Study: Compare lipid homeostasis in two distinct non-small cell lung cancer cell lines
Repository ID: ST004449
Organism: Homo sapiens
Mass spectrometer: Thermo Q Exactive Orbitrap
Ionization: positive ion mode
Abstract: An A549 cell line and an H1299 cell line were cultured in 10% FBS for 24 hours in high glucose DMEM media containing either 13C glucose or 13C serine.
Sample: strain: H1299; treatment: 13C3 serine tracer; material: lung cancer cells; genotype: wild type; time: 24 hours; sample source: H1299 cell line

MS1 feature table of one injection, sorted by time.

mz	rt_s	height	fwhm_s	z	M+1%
1477.1396	800	2.2e5	10	-	-
1251.8316	800	2.1e5	4	-	-
1510.0777	801	2.5e5	3	-	-
627.5248	801	2.0e5	4	-	-
661.6164	801	3.2e5	21	-	-
663.4535	801	2.0e5	18	-	-
550.2174	801	2.0e5	8	-	-
736.5276	802	1.1e6	7	1	53
834.7534	802	7.3e5	13	-	-
738.5411	802	6.7e5	8	-	-
569.2993	802	5.4e5	23	-	-
915.5933	802	3.8e5	5	1	62
861.6089	802	2.7e5	6	-	-
812.5398	802	2.4e5	4	-	-
907.9152	802	2.2e5	7	-	-
880.5823	802	1.8e5	5	-	-
778.5742	802	5.8e5	9	-	-
943.6267	802	3.5e5	5	1	77
960.6534	802	3.3e5	4	-	-
873.7735	802	2.9e5	5	-	-
823.5442	802	2.8e5	7	-	-
930.6067	802	2.4e5	7	1	85
666.5069	802	2.4e5	3	-	-
696.4940	802	2.1e5	3	-	-
889.9165	802	2.0e5	8	-	-
683.5968	803	9.2e5	5	1	54
910.6395	803	6.6e5	7	1	50
938.2860	803	6.1e5	4	1	74
893.8674	803	2.8e5	6	-	-
888.5702	803	2.6e5	5	-	-
799.5947	803	2.5e5	3	-	-
1058.8716	803	1.9e5	7	-	-
926.8163	803	1.8e5	5	-	-
893.6114	803	1.2e6	5	1	51
780.5901	803	1.1e6	6	1	49
816.5538	803	6.0e5	7	-	-
517.4465	803	5.3e5	13	-	-
835.7574	803	3.2e5	18	-	-
566.5500	803	2.0e5	3	-	-
535.3662	803	1.9e5	5	-	-
891.8596	803	1.8e5	6	-	-
694.5384	804	3.6e5	9	-	-
516.4257	804	2.0e5	6	-	-
855.7406	804	2.0e5	5	-	-
602.4890	804	2.0e5	7	-	-
736.6073	804	5.7e5	3	-	-
562.5077	804	5.5e5	5	-	-
1502.1515	804	5.0e5	15	-	-
1093.8898	804	4.4e5	5	-	-
1491.1551	804	4.0e5	3	-	-
676.5284	804	2.4e5	5	-	-
830.6377	804	2.0e5	4	-	-
941.6862	804	2.0e5	5	-	-
888.9122	804	1.8e5	5	-	-
723.6604	805	1.1e6	5	1	66
560.5011	805	1.1e6	5	1	55
750.5829	805	4.8e5	3	-	-
986.9112	805	3.1e5	12	-	-
575.5029	805	3.0e5	6	-	-
895.8744	805	2.4e5	7	-	-
512.4717	805	1.8e5	5	-	-
710.5923	805	1.3e6	5	1	62
753.5878	805	6.9e5	6	1	63
551.5027	805	4.5e5	7	-	-
502.4978	805	3.5e5	4	-	-
669.6219	805	2.9e5	6	-	-
830.5898	805	2.9e5	5	-	-
814.5331	805	2.9e5	7	-	-
1606.1770	805	2.8e5	7	1	129
1490.1546	805	2.6e5	5	-	-
882.8929	805	2.5e5	7	-	-
701.5759	805	2.0e5	3	-	-
879.8200	806	1.4e6	18	1	42
1556.1628	806	1.2e6	5	1	98
721.5838	806	9.5e5	7	-	-
1619.1824	806	5.7e5	5	1	65
1580.1626	806	5.5e5	7	1	71
842.5902	806	5.4e5	7	-	-
812.5561	806	4.8e5	5	-	-
1503.1543	806	4.7e5	14	-	-
883.8954	806	3.9e5	3	-	-
714.5874	806	3.8e5	15	-	-
762.6620	806	3.1e5	7	-	-
807.4887	806	3.0e5	6	-	-
737.6106	806	2.9e5	3	-	-
885.9028	806	2.6e5	18	-	-
816.4943	807	1.2e6	6	-	-
752.5192	807	3.5e5	7	-	-
817.9986	807	3.1e5	5	-	-
760.7172	807	2.8e5	8	-	-
659.4239	807	2.6e5	4	-	-
894.8712	807	2.4e5	7	-	-
670.4446	807	8.2e5	7	2	92
668.6174	807	7.7e5	6	-	-
768.5912	807	5.3e5	4	-	-
668.4285	807	3.5e5	8	-	-
530.4775	807	3.2e5	5	-	-
1575.1587	807	1.8e5	4	-	-
778.5369	808	1.2e6	5	1	78
845.6003	808	6.7e5	12	-	-
1339.8818	808	5.1e5	6	1	87
1532.1050	808	4.6e5	6	1	122
1496.0479	808	4.1e5	5	1	111
1582.1699	808	2.7e5	6	-	-
607.5081	808	6.0e5	4	-	-
826.9835	808	5.7e5	5	2	65
790.5235	808	5.7e5	2	-	-
940.6817	808	5.0e5	6	-	-
687.5636	808	4.8e5	7	1	61
661.4385	808	4.3e5	4	2	56
664.5275	808	4.2e5	6	-	-
608.5119	808	4.0e5	5	-	-
579.5343	808	3.9e5	11	-	-
1520.1052	808	3.4e5	3	-	-
806.9876	808	3.0e5	4	1	82
1481.1338	808	2.9e5	3	-	-
1515.0605	808	2.3e5	3	1	129
508.2820	808	2.3e5	4	-	-
589.5183	808	2.2e5	6	-	-
810.5416	808	2.2e5	5	-	-
939.8207	808	2.1e5	3	-	-
753.5245	808	2.0e5	7	-	-
552.5064	808	1.9e5	9	-	-
1506.1468	809	1.6e6	5	1	81
1482.0901	809	1.4e6	4	1	94
759.7138	809	1.3e6	9	-	-
815.9912	809	1.3e6	5	-	-
816.9951	809	1.3e6	4	-	-
762.5428	809	5.7e5	5	1	57
1452.1361	809	3.6e5	5	1	131
1400.1484	809	3.0e5	3	-	-
908.8646	809	2.4e5	8	-	-
1504.0675	809	2.3e5	4	1	118
1542.1467	809	9.9e5	3	1	86
817.4960	809	4.8e5	9	-	-
1092.8875	809	4.1e5	8	-	-
1630.9775	809	3.7e5	6	1	114
818.5672	810	4.4e5	8	-	-
1492.1316	810	4.2e5	4	1	69
668.9297	810	3.6e5	6	-	-
1502.1058	810	3.5e5	4	-	-
1550.1523	810	2.6e5	5	-	-
906.5979	810	2.5e5	4	-	-
1399.1456	810	2.7e5	4	-	-
909.9210	810	2.5e5	10	-	-
1480.1296	810	2.3e5	4	-	-
848.6072	810	2.1e5	5	-	-
794.5697	811	1.5e6	3	-	-
1500.1392	811	1.4e6	4	1	56
788.5565	811	1.2e6	5	1	53
694.5279	811	1.2e6	5	1	42
1177.8295	811	9.9e5	8	1	75
868.6051	811	4.7e5	8	-	-
550.2168	811	3.7e5	4	-	-
776.5190	811	3.2e5	3	-	-
838.5531	811	2.4e5	4	-	-
1458.0901	811	1.8e6	4	1	88
794.6244	811	1.1e6	4	1	35
659.5969	811	8.4e5	10	1	55
871.6154	811	7.9e5	9	1	63
1472.0479	811	5.6e5	5	1	80
881.8266	811	3.7e5	10	-	-
1490.1021	811	3.1e5	4	-	-
589.4177	811	2.7e5	4	-	-
897.8801	811	2.7e5	13	-	-
1497.1090	811	2.0e5	4	-	-
583.5079	812	1.2e6	5	1	42
1481.0747	812	4.3e5	3	-	-
1493.0705	812	2.6e5	3	-	-
706.5158	812	2.5e5	3	-	-
846.5995	812	1.7e6	5	1	57
1468.9255	812	1.6e6	4	1	81
1448.0477	812	1.5e6	3	1	75
757.6222	812	5.4e5	5	-	-
788.6592	812	4.6e5	4	-	-
765.6716	812	4.1e5	4	-	-
887.6261	812	3.9e5	6	-	-
1159.8192	812	3.6e5	8	1	80
1558.1171	812	3.5e5	5	-	-
514.2853	812	2.9e5	24	-	-
725.9603	813	1.2e6	5	2	112
669.3334	813	7.6e5	4	1	32
814.5721	813	5.6e5	6	-	-
764.5572	813	3.3e5	4	-	-
1577.1709	813	3.3e5	3	-	-
795.6900	813	2.6e5	3	-	-
552.5617	813	1.3e6	4	-	-
593.5604	813	5.2e5	4	-	-
1508.1038	813	5.0e5	8	1	87
1248.8395	813	3.8e5	4	-	-
797.5275	813	3.8e5	2	-	-
738.5427	813	2.8e5	5	-	-
1265.8451	814	1.5e6	4	1	65
1526.1533	814	7.9e5	6	1	77
570.5721	814	6.9e5	6	-	-
1506.0878	814	5.5e5	4	-	-
1487.1168	814	5.2e5	5	-	-
1621.1955	814	4.2e5	4	-	-
727.4652	814	5.2e5	5	-	-
627.5345	814	4.7e5	3	-	-
736.9715	814	3.9e5	6	-	-
974.7497	815	1.6e6	5	1	69
1532.1612	815	6.0e5	5	1	115
556.5777	815	2.4e5	4	-	-
824.6075	815	8.1e5	9	-	-
1596.1844	815	6.9e5	4	-	-
956.7386	815	4.0e5	9	-	-
746.5964	816	1.3e6	12	-	-
1553.1727	816	1.2e6	5	-	-
1534.1196	816	1.0e6	6	1	74
812.6969	816	7.4e5	5	-	-
781.5567	816	7.0e5	7	-	-
1504.1679	816	6.8e5	5	-	-
556.4932	816	5.5e5	8	-	-
1152.3659	816	5.1e5	6	-	-
779.5581	817	8.5e5	5	2	144
755.5162	817	5.4e5	7	-	-
1162.8572	817	4.6e5	6	-	-
765.7021	817	4.2e5	8	-	-
780.5530	818	1.2e6	8	-	-
753.5531	818	1.8e6	5	-	-
728.5506	818	7.2e5	4	-	-
1151.3634	818	7.0e5	5	2	119
521.4563	818	5.6e5	7	-	-
871.6168	818	4.3e5	4	-	-
740.5210	819	1.4e6	6	1	69
1552.1692	819	1.2e6	5	-	-
772.0732	819	8.2e5	4	-	-
783.0666	819	8.0e5	7	-	-
1505.1719	819	7.4e5	5	-	-
1558.1767	819	5.8e5	8	-	-
1500.0982	819	3.7e5	4	-	-
609.5238	819	6.3e5	4	-	-
540.5351	820	4.1e5	5	-	-
731.6051	820	3.0e5	8	-	-
731.5771	820	1.1e6	7	-	-
743.5789	820	5.7e5	4	-	-
772.5231	821	1.2e6	6	1	48
688.5268	821	1.1e6	5	-	-
742.5256	821	8.4e5	6	-	-
1508.1593	821	7.7e5	7	1	58
1132.7718	821	7.3e5	6	1	102
790.5575	821	6.6e5	11	-	-
865.8356	821	5.1e5	7	-	-
1528.1256	821	4.8e5	6	-	-
783.6362	821	3.7e5	4	-	-
541.5382	821	3.5e5	3	-	-
733.6223	821	4.4e5	4	1	73
793.5693	822	1.1e6	4	-	-
1554.1838	822	1.1e6	6	1	84
1569.1639	822	5.9e5	7	-	-
817.5918	822	5.8e5	4	-	-
819.5711	822	4.0e5	4	-	-
734.9658	822	3.8e5	3	-	-
1504.1316	822	1.2e6	6	1	140
845.6087	822	1.1e6	12	1	46
756.5538	822	7.4e5	11	-	-
1536.1376	822	5.9e5	6	1	97
1563.2087	822	4.4e5	3	1	108
667.5897	822	3.0e5	5	-	-
791.5604	823	4.3e5	3	-	-
1580.2008	823	9.4e5	5	1	105
547.3989	823	4.8e5	5	-	-
844.6050	824	1.4e6	10	-	-
1568.1608	824	6.8e5	5	-	-
825.5597	824	7.5e5	3	-	-
781.2753	824	3.0e5	3	-	-
1589.2262	825	1.8e6	5	1	99
1594.1776	825	1.2e6	5	1	102
1488.1005	825	8.0e5	4	1	122
1552.1295	825	7.1e5	5	1	108
651.5343	825	6.0e5	5	-	-
757.5568	825	5.2e5	7	-	-
583.5122	825	4.8e5	6	-	-
714.5862	825	2.8e5	6	-	-
1620.1938	825	1.5e6	4	1	92
1579.1491	825	9.7e5	9	1	142
814.5344	825	6.0e5	5	-	-
603.5082	825	4.4e5	4	-	-
604.5147	825	3.6e5	8	-	-
802.6255	826	1.7e6	6	-	-
824.5553	826	1.2e6	7	-	-
582.5091	826	7.9e5	6	-	-
816.5411	826	5.9e5	3	-	-
796.5665	826	1.3e6	5	-	-
714.5426	826	4.2e5	10	-	-
603.4960	826	2.6e5	3	-	-
856.5817	827	8.5e5	5	1	41
756.5906	827	7.6e5	14	-	-
552.5065	827	6.0e5	3	-	-
512.1975	827	3.9e5	6	-	-
1624.2168	827	9.0e5	12	-	-
1582.1653	827	4.4e5	7	-	-
1514.1071	828	1.1e6	6	-	-
1512.0994	828	7.6e5	5	-	-
1560.1956	828	6.6e5	13	-	-
780.5554	828	3.3e5	6	-	-
807.5738	828	2.9e5	12	-	-
541.5378	828	2.1e5	4	-	-
752.5488	829	1.8e6	5	1	32
551.5029	829	9.8e5	5	-	-
742.4668	829	8.3e5	6	2	74
910.6324	829	1.1e6	14	1	70
547.4719	829	6.0e5	8	1	58
656.4295	829	5.7e5	3	-	-
757.7092	829	1.9e5	6	-	-
821.6240	830	1.8e6	6	-	-
1536.0990	830	1.4e6	4	1	126
814.6121	830	8.8e5	4	-	-
1515.1120	830	8.6e5	4	1	68
1561.1989	830	7.3e5	5	1	46
706.5382	830	6.3e5	5	-	-
1535.1810	830	4.9e5	12	-	-
1528.1298	830	4.5e5	8	1	138
728.6028	830	4.3e5	10	-	-
712.6082	830	4.2e5	5	-	-
1576.1321	830	3.3e5	4	1	97
1560.0934	830	3.1e5	6	1	133
734.5959	830	2.0e5	3	-	-
780.5897	830	1.7e6	6	1	52
1578.1448	830	1.0e6	8	-	-
1581.1587	830	8.2e5	7	-	-
1570.1789	830	7.9e5	5	-	-
1513.1040	830	7.6e5	6	-	-
1646.2112	830	7.5e5	4	1	102
1558.1628	830	7.1e5	5	-	-
764.5980	830	4.9e5	5	-	-
661.9366	830	3.8e5	4	-	-
1604.1621	830	3.8e5	7	1	120
1584.1960	830	3.3e5	6	1	149
797.6147	830	3.0e5	5	-	-
661.5442	830	2.1e5	12	-	-
758.6063	831	1.8e6	9	-	-
818.5696	831	1.4e6	5	1	42
1504.1701	831	8.9e5	4	1	74
741.5595	831	5.7e5	7	-	-
896.6660	831	4.4e5	6	-	-
1337.8687	831	4.2e5	5	1	79
1625.2227	831	3.1e5	8	-	-
656.9313	831	2.8e5	4	-	-
514.2853	831	2.7e5	5	-	-
1013.3054	831	2.5e5	4	-	-
676.5277	831	1.2e6	6	1	49
806.6060	831	8.7e5	12	1	53
944.7028	831	4.5e5	7	-	-
846.6115	831	3.1e5	6	-	-
660.4315	832	9.8e5	6	2	88
973.7388	832	4.7e5	8	-	-
1672.2249	832	3.0e5	4	-	-
555.5342	832	2.4e5	4	-	-
1563.2057	832	1.7e5	4	-	-
772.6123	832	1.5e6	7	-	-
954.7221	832	3.6e5	7	1	53
656.5249	832	2.8e5	6	-	-
651.5676	832	2.2e5	9	-	-
844.5848	833	1.1e6	5	1	59
852.7937	833	2.4e5	6	-	-
740.5549	833	9.2e5	8	-	-
759.6105	833	7.0e5	7	-	-
791.5611	833	5.9e5	3	-	-
559.5173	833	3.5e5	8	-	-
531.4620	833	2.2e5	5	-	-
799.5431	833	2.1e5	3	-	-
908.6150	833	1.8e5	5	-	-
1507.1877	834	7.0e5	5	-	-
816.5511	834	6.6e5	7	-	-
757.5580	834	3.8e5	6	-	-
662.6168	834	3.3e5	5	-	-
773.6148	834	3.1e5	6	-	-
692.6020	834	2.2e5	6	-	-
577.5190	834	1.1e6	6	1	53
678.5442	834	3.7e5	4	-	-
1481.1709	834	3.5e5	8	-	-
653.5506	834	3.5e5	6	-	-
1600.2158	834	3.1e5	7	-	-
595.5293	835	4.2e5	5	-	-
874.6336	835	3.6e5	14	-	-
952.7086	835	3.0e5	7	-	-
1276.3542	835	2.8e5	9	-	-
987.9141	835	2.7e5	4	-	-
1506.1843	835	6.5e5	6	-	-
591.5345	835	5.0e5	6	-	-
817.5552	835	4.9e5	4	1	73
1649.2293	835	4.8e5	6	-	-
1530.1854	835	3.2e5	8	-	-
1610.2113	835	2.8e5	9	1	108
1440.1738	835	1.8e5	3	-	-
764.5594	836	1.7e6	7	-	-
970.7194	836	1.3e6	7	1	61
736.5797	836	1.1e6	6	-	-
596.5662	836	1.0e6	4	-	-
1556.1999	836	5.2e5	9	-	-
1565.2265	836	4.6e5	5	1	115
1494.1845	836	4.1e5	5	1	103
1591.2401	836	4.1e5	4	-	-
1550.1958	836	3.4e5	5	-	-
1499.2157	836	3.3e5	2	1	96
570.5091	836	3.0e5	7	-	-
842.5681	836	2.9e5	5	-	-
1511.1827	836	2.0e5	4	-	-
